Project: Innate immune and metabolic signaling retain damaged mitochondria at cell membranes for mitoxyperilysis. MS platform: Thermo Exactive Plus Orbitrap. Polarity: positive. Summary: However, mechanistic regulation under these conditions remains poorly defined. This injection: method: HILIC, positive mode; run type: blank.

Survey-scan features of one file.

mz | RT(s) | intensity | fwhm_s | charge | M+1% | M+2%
654.9676 | 1323 | 2.3e5 | 14 | - | - | -
172.9795 | 1323 | 1.9e5 | 19 | - | - | -
494.6455 | 1323 | 1.6e5 | 14 | - | - | -
765.5755 | 1323 | 1.5e5 | 38 | - | - | -
146.0187 | 1323 | 1.4e5 | 26 | - | - | -
774.5251 | 1323 | 1.4e5 | 19 | - | - | -
761.0132 | 1323 | 1.3e5 | 12 | - | - | -
187.1213 | 1323 | 1.2e5 | 24 | - | - | -
608.9654 | 1323 | 1.1e5 | 12 | - | - | -
736.9702 | 1323 | 1.1e5 | 12 | - | - | -
764.6145 | 1323 | 1.0e5 | 21 | - | - | -
281.9569 | 1323 | 8.4e4 | 46 | - | - | -
139.1229 | 1328 | 1.1e5 | 112 | - | - | -
338.9121 | 1333 | 8.0e4 | 29 | - | - | -
179.0351 | 1338 | 5.6e5 | 24 | - | - | -
181.0333 | 1338 | 2.6e5 | 24 | - | - | -
140.1433 | 1338 | 1.7e5 | 34 | - | - | -
163.0782 | 1338 | 1.2e5 | 41 | - | - | -
570.9154 | 1340 | 1.4e5 | 75 | - | - | -
360.9556 | 1342 | 1.4e6 | 10 | - | - | -
490.6512 | 1342 | 1.4e6 | 10 | - | - | -
254.9820 | 1342 | 1.3e6 | 10 | - | - | -
370.7397 | 1342 | 1.3e6 | 10 | - | - | -
488.6542 | 1342 | 1.2e6 | 10 | - | - | -
434.6895 | 1342 | 1.1e6 | 10 | - | - | -
428.6983 | 1342 | 9.4e5 | 10 | - | - | -
492.6483 | 1342 | 8.0e5 | 10 | - | - | -
292.9587 | 1342 | 7.4e5 | 10 | - | - | -
318.7723 | 1342 | 7.3e5 | 10 | - | - | -
548.6102 | 1342 | 6.8e5 | 10 | - | - | -
260.8140 | 1342 | 6.7e5 | 10 | - | - | -
376.7309 | 1342 | 6.6e5 | 10 | - | - | -
226.9874 | 1342 | 6.6e5 | 29 | - | - | -
183.0990 | 1342 | 5.8e5 | 10 | - | - | -
782.4384 | 1342 | 5.4e5 | 10 | - | - | -
131.9297 | 1342 | 4.6e5 | 10 | - | - | -
780.4417 | 1342 | 4.2e5 | 17 | - | - | -
784.4354 | 1342 | 4.1e5 | 14 | - | - | -
172.9562 | 1342 | 3.6e5 | 10 | - | - | -
202.9431 | 1342 | 3.5e5 | 10 | - | - | -
